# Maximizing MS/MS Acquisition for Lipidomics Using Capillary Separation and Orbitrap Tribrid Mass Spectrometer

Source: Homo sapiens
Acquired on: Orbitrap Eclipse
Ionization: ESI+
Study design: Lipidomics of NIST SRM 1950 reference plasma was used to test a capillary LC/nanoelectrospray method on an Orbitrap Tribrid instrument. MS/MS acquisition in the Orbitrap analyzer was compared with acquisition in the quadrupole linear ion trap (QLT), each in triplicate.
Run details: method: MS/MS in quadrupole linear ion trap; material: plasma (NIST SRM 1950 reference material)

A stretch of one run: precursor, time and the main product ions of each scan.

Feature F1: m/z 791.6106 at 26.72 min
86.092;87
125.026;34
184.066;999
185.082;344
186.059;437
187.064;139
188.112;48
262.257;38
314.335;22
608.518;25
685.556;45
791.622;56

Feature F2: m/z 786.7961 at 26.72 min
86.970;178
93.992;21
104.904;22
106.929;36
126.997;39
128.013;42
183.225;275
183.840;999
185.956;57
502.403;21
503.336;34
506.421;20
507.416;34
524.414;44
525.422;66
604.567;47

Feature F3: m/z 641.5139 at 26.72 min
67.056;133
172.928;129
201.019;166
256.832;90
267.142;285
269.320;135
285.197;714
287.250;170
324.401;87
339.279;999
341.198;95
359.247;209
392.479;93
393.189;128
403.226;131
427.788;96
459.229;125
529.518;165
534.234;87
549.648;207
585.442;243
623.511;146

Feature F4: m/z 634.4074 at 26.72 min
80.975;450
83.118;115
86.067;185
91.014;215
105.035;130
122.965;126
130.974;133
184.077;999
216.062;112
258.848;189
282.163;117
314.077;151
338.365;270
398.426;203
446.778;130
512.287;150
523.393;160
527.616;120
600.541;357
616.741;126
617.203;641
618.476;116

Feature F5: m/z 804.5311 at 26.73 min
88.118;28
142.074;135
439.315;138
495.360;915
551.423;999
607.484;747
621.565;23
663.503;332

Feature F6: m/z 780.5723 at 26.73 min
86.085;65
118.097;276
119.151;54
146.937;75
184.030;999
184.989;119
496.256;21
576.494;35
598.536;120
722.518;60

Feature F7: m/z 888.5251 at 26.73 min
86.095;441
104.079;113
162.999;76
181.104;72
184.150;162
242.076;151
242.940;240
258.919;85
285.969;192
287.029;344
443.275;77
447.151;65
502.375;999
503.417;280
504.425;68
506.424;489
507.451;167
525.132;99
525.449;87
603.612;102
784.512;148
843.425;155

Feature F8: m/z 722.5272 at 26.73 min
91.007;102
95.039;197
97.052;110
129.013;115
133.114;148
146.950;252
203.157;243
266.275;161
269.187;144
361.235;999
364.236;560
495.323;290
496.257;526
551.400;459
552.291;537
553.310;322
600.568;266
607.361;170
608.483;311
609.472;344
663.529;202
665.390;155

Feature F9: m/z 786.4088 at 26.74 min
86.995;195
98.866;23
99.951;125
104.868;32
107.031;40
126.004;147
127.006;54
128.012;49
182.808;59
183.783;999
502.396;63
506.340;66
524.440;131
603.612;62

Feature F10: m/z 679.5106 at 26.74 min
73.106;184
89.050;195
131.077;165
183.968;916
209.012;184
210.140;464
225.999;226
283.216;175
309.108;186
336.124;176
417.448;223
435.289;309
452.260;381
453.423;337
461.141;146
469.430;232
494.986;190
509.533;150
567.076;179
567.421;415
661.520;999
662.288;267

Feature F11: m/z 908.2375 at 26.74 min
86.049;196
104.046;254
167.073;274
223.002;239
226.168;263
285.134;803
285.984;450
298.849;315
299.316;168
300.163;303
305.906;937
306.286;411
306.714;333
354.800;558
355.270;667
355.969;275
356.314;381
359.043;999
359.862;227
360.203;316
491.201;209
788.251;188

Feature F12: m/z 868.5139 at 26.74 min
102.009;168
104.125;386
184.090;210
267.961;569
293.888;116
327.008;138
345.180;482
363.252;241
447.252;119
454.343;192
469.316;123
501.080;124
502.359;346
506.338;999
510.261;173
515.209;145
518.226;307
534.294;160
566.268;112
709.455;140
791.540;195
809.496;197

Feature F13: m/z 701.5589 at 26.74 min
71.067;145
85.007;164
97.033;27
132.901;27
184.036;569
185.052;103
225.250;20
338.184;45
561.212;36
561.598;999
562.196;56

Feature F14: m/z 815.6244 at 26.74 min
86.047;170
87.009;34
104.078;22
125.059;46
146.956;35
184.043;999
185.142;271
186.017;332
187.017;46
214.104;132
443.357;25
447.487;24
502.390;133
503.283;118
504.294;69
506.364;147
507.511;69
526.147;24
528.282;28
603.603;51
633.416;26
757.644;54

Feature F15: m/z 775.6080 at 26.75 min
81.040;26
86.019;102
146.987;144
184.049;999
185.062;155
186.102;39
314.209;53
315.283;109
426.763;30
510.797;31
570.602;59
592.582;183
651.584;72
716.470;60

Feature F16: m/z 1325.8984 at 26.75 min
383.113;35
439.305;163
495.293;999
496.040;21
551.342;780
607.442;469
663.544;112

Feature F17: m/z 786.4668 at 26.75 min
85.993;54
86.905;384
87.889;696
88.887;999
91.921;37
95.992;176
100.893;81
105.940;100
107.040;120
124.856;47
126.125;497
127.130;138
128.092;227
183.036;830
185.880;67
341.325;40
447.336;25
502.352;214
506.445;224
520.395;50
524.431;463
603.582;181

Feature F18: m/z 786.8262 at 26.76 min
87.980;155
89.986;43
98.955;124
104.946;27
106.093;29
107.128;52
120.160;22
128.054;76
183.893;999
185.967;78
502.392;31
503.400;44
506.406;32
507.399;49
524.417;63
525.413;98
604.535;66

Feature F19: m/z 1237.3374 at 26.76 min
86.032;608
147.043;493
197.996;112
356.821;109
443.102;199
447.277;155
502.231;832
502.540;458
503.312;345
504.440;173
506.432;327
507.286;232
508.518;149
595.107;105
596.261;150
597.226;314
603.639;142
625.619;999
626.585;929
725.023;115
809.987;135
965.158;121

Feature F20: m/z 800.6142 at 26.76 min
138.939;53
184.061;377
185.157;45
198.099;999
199.003;167
502.270;33

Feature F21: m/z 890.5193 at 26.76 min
86.067;497
124.940;100
184.164;153
211.102;93
242.063;96
243.003;150
244.049;404
262.070;204
286.935;116
288.195;127
447.268;136
502.332;999
503.360;550
504.403;185
506.336;726
507.370;267
523.057;82
525.205;89
526.313;219
582.241;280
785.469;101
844.621;368

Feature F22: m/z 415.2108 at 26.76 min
72.971;79
73.959;31
90.984;65
92.120;25
111.015;53
119.132;999
120.104;593
129.098;56
136.141;31
179.220;34
181.155;24
197.970;24
202.079;85
216.020;38
237.136;47
255.086;88
265.319;28
283.065;20
327.031;20
346.031;90
366.249;21
398.407;69

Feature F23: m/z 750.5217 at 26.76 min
67.034;22
81.094;56
95.040;54
97.072;23
109.108;30
123.129;22
146.966;726
184.079;374
184.988;47
465.350;42
603.559;357
625.588;999

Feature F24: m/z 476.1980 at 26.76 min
72.930;305
86.101;328
123.163;471
141.976;501
148.978;721
167.047;538
221.026;695
226.016;301
227.020;358
227.975;274
239.092;438
240.147;680
241.014;441
241.963;317
298.088;529
300.074;434
301.078;531
301.918;999
338.398;401
370.978;368
372.060;416
372.401;427

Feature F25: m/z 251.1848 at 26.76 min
56.964;563
59.005;999
59.978;284
84.912;102
87.042;93
95.065;196
96.070;156
101.103;265
120.154;108
121.014;269
149.091;154
151.042;89
153.130;120
153.838;87
154.160;220
175.921;91
192.156;87
195.937;455
207.209;85
224.281;124
234.020;519
235.143;728

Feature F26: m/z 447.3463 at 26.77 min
57.013;205
71.005;485
71.879;235
73.013;229
99.070;391
100.117;180
124.913;384
133.047;171
149.014;999
149.980;567
151.078;104
162.959;580
164.105;302
167.157;126
167.818;141
180.971;136
271.712;109
312.377;243
342.202;139
359.882;192
361.188;112
362.010;654

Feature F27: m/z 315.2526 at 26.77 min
54.986;237
57.017;364
69.056;167
71.038;310
81.100;261
83.114;78
91.043;320
92.021;194
93.011;163
97.054;234
99.119;62
105.064;61
121.162;567
139.054;999
149.019;279
149.906;75
167.023;82
185.013;195
203.185;892
224.960;74
226.065;188
315.256;153

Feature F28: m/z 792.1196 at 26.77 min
69.033;73
107.144;28
127.013;43
152.834;29
184.028;999
184.986;178
186.147;94
188.079;41
190.017;46
239.070;49
346.050;96
383.163;44
496.026;47
512.368;30
607.612;28
609.776;57
651.523;194
662.306;38
686.427;59
695.003;66
775.203;42
776.032;50

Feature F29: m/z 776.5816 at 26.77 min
81.076;46
86.057;95
92.990;24
95.059;32
104.959;25
114.037;25
125.062;24
132.900;43
146.934;56
184.005;999
185.116;242
185.884;65
315.335;25
387.283;198
390.270;41
551.272;103
571.546;52
593.514;111
593.935;31
607.398;55
652.487;35
663.444;47

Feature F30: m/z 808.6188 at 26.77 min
71.060;24
95.118;34
146.969;530
184.101;300
465.267;58
603.639;367
625.605;999
749.589;374

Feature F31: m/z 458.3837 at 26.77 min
80.970;57
88.080;129
89.005;64
109.115;265
120.063;83
127.025;999
180.957;207
185.090;135
199.146;206
202.916;169
203.254;75
210.026;107
245.249;58
283.211;58
308.347;986
314.741;73
315.241;162
331.412;72
333.179;62
387.070;100
387.932;71
402.191;170

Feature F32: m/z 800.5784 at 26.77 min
86.054;101
139.078;38
184.102;440
185.025;46
186.102;20
198.044;999

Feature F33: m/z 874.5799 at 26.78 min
86.113;237
104.094;221
125.014;72
165.904;63
184.052;999
185.136;101
186.230;35
189.143;58
227.080;36
277.957;38
309.076;63
329.111;68
332.149;36
432.924;91
450.122;59
464.257;125
506.774;94
509.551;51
590.499;72
633.085;43
691.384;63
691.687;117

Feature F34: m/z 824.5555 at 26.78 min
86.103;183
104.102;22
124.980;42
162.953;234
184.128;999
185.041;165
186.131;55
604.409;21
766.391;203
766.766;90

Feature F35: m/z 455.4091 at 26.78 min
70.996;629
83.944;239
100.056;252
100.995;190
102.054;582
110.989;523
122.938;286
149.008;999
167.151;520
182.932;181
201.978;336
212.238;229
226.957;308
231.146;624
233.149;206
327.251;179
338.231;342
351.236;177
379.932;251
382.683;245
416.455;284
426.967;322

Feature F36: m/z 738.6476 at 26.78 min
80.989;24
85.979;26
184.094;999
185.029;227
186.054;87
362.240;32
367.391;31
380.315;28
495.253;28
599.537;108
722.413;23

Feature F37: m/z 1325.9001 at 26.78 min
104.049;73
384.074;70
390.949;87
438.962;101
440.190;231
495.251;339
496.182;204
496.578;512
497.443;75
551.377;410
551.761;156
552.330;999
553.238;317
603.368;69
607.341;251
608.362;543
663.643;113
664.409;90
664.899;125
765.603;88
1102.528;66
1281.763;73

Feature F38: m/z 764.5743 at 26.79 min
102.104;999
103.100;150
162.999;64
184.053;135
185.972;21
552.304;22

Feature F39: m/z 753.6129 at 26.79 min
86.079;39
124.963;22
184.100;999
185.083;268
186.093;110
570.548;79

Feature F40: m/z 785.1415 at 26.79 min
86.887;549
104.920;71
126.094;117
127.118;41
183.863;999
502.390;29
506.469;28
524.468;54
603.622;26

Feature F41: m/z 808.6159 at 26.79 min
125.022;28
147.065;330
147.984;22
184.117;999
185.043;34
603.628;31
604.608;232
625.545;94
626.563;598
750.631;239

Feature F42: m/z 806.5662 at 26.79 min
142.050;130
146.951;62
184.061;405
362.158;54
439.185;77
440.307;130
443.079;60
495.288;480
496.241;654
496.733;101
502.292;434
506.357;191
506.755;59
551.339;440
552.293;999
552.769;84
603.513;69
607.423;172
608.539;633
622.615;374
664.520;388
746.619;159

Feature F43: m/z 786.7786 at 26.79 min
86.051;320
86.944;999
89.959;414
91.922;139
101.967;172
105.022;309
106.141;192
107.071;508
128.099;815
144.034;59
182.827;954
185.973;737
502.423;288
503.389;448
506.377;304
507.406;497
520.443;73
521.376;97
524.426;637
525.414;991
603.603;92
604.623;643

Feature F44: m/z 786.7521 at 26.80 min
86.013;86
87.077;403
88.032;505
88.977;917
92.019;26
105.008;55
106.053;57
107.039;112
119.883;28
125.838;329
126.832;316
128.123;208
183.130;999
185.873;44
341.257;31
443.256;23
447.305;22
502.421;171
506.387;174
520.428;29
524.402;277

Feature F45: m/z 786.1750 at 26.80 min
183.969;999
525.383;21

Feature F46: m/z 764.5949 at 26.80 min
85.089;25
102.126;999
184.072;230
185.091;114
186.087;120
495.217;41
551.270;46
607.451;28
623.560;40

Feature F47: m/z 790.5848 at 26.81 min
124.992;28
184.085;999
185.053;507
186.059;494
187.076;119

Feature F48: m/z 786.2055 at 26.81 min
99.070;29
182.986;70
183.781;999
502.422;49
506.429;51
524.428;106
603.596;44

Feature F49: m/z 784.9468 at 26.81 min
85.869;54
87.106;647
87.993;517
88.891;999
91.984;31
98.023;197
101.958;52
106.052;87
107.032;115
119.055;27
119.955;66
124.926;42
125.896;330
127.003;207
185.872;56
341.330;40
447.323;25
502.415;203
506.416;211
520.415;40
524.434;400
603.593;180

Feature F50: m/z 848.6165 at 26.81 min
86.069;91
125.012;24
184.089;999
185.145;111
666.539;129

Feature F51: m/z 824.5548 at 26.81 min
104.002;29
124.958;31
162.859;61
164.941;58
183.995;999
185.144;190
185.894;56
186.217;26
502.259;38
506.348;24
767.501;173

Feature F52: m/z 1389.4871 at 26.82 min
183.986;999
464.867;223
505.738;251
518.655;235
521.547;252
533.796;247
547.657;225
548.978;269
574.457;273
589.860;366
590.769;352
592.996;230
602.818;353
604.890;600
616.840;603
617.686;238
618.016;462
677.087;354
698.908;760
699.800;266
786.205;257
787.009;484

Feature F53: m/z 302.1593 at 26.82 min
54.907;94
56.975;34
69.067;53
80.969;50
85.067;27
93.104;25
94.894;28
99.064;999
105.065;30
140.949;72
163.121;37
202.070;36
213.215;143
267.093;39

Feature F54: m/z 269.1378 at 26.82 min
42.910;43
57.062;417
57.971;78
59.050;45
71.050;308
83.016;123
93.084;50
98.982;999
99.970;458
103.043;55
113.021;48
118.945;56
121.931;50
123.040;75
126.063;47
142.161;48
153.175;44
153.936;54
158.024;166
214.244;103
235.003;62
251.793;74

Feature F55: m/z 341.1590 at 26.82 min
54.968;85
56.896;348
71.003;101
73.045;745
73.905;285
74.932;71
83.061;169
91.077;999
92.079;309
99.047;480
100.078;258
104.992;51
136.970;71
196.894;83
216.116;56
247.146;51
282.201;74
283.079;53
307.005;92
314.173;54
325.803;189
326.120;68

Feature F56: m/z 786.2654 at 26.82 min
183.970;999
185.971;34
503.363;30
506.459;21
507.436;32
524.480;41
525.477;63
604.622;39

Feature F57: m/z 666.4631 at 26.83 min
184.030;35
385.097;25
439.210;37
440.269;65
441.189;196
442.235;120
495.232;23
496.263;309
496.896;39
497.313;902
498.291;999
552.413;115
553.030;47
553.372;550
554.329;909
609.428;139
610.465;497
611.077;24

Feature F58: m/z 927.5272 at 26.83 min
184.162;32
279.890;97
280.237;28
281.118;212
296.808;33
297.136;156
306.832;53
315.256;39
323.797;25
325.063;999
359.008;34
419.481;31
502.368;155
506.275;50
518.363;36
546.160;28
665.789;25
731.512;42
743.809;37
791.458;41
837.547;30
910.590;27

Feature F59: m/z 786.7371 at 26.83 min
183.971;345
184.938;999
186.140;106

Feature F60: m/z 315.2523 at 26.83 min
54.904;392
56.989;268
69.098;128
71.035;235
81.059;112
85.071;95
91.085;110
92.073;146
93.017;124
95.106;94
97.065;106
111.107;107
121.992;206
123.154;175
140.072;127
158.981;201
203.039;128
203.950;183
216.129;999
227.133;258
260.066;167
298.132;113

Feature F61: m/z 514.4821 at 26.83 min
70.958;26
85.118;25
88.103;999
100.136;74
103.132;26
119.106;31
123.129;33
128.903;27
177.055;38
331.122;45
357.041;51
377.242;27
384.780;182
390.829;49
398.924;28
407.750;28
426.790;59
430.956;28
441.893;39
458.106;103
461.781;43
468.780;31

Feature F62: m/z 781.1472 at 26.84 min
86.096;66
146.971;174
184.128;999
185.090;102
431.747;26
441.215;22
490.147;21
502.241;42
576.594;46
597.692;36
598.497;78
722.505;114
756.840;29

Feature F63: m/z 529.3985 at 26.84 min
102.076;87
103.110;31
104.078;828
184.022;999
258.202;33
346.393;27
511.487;198
512.027;25
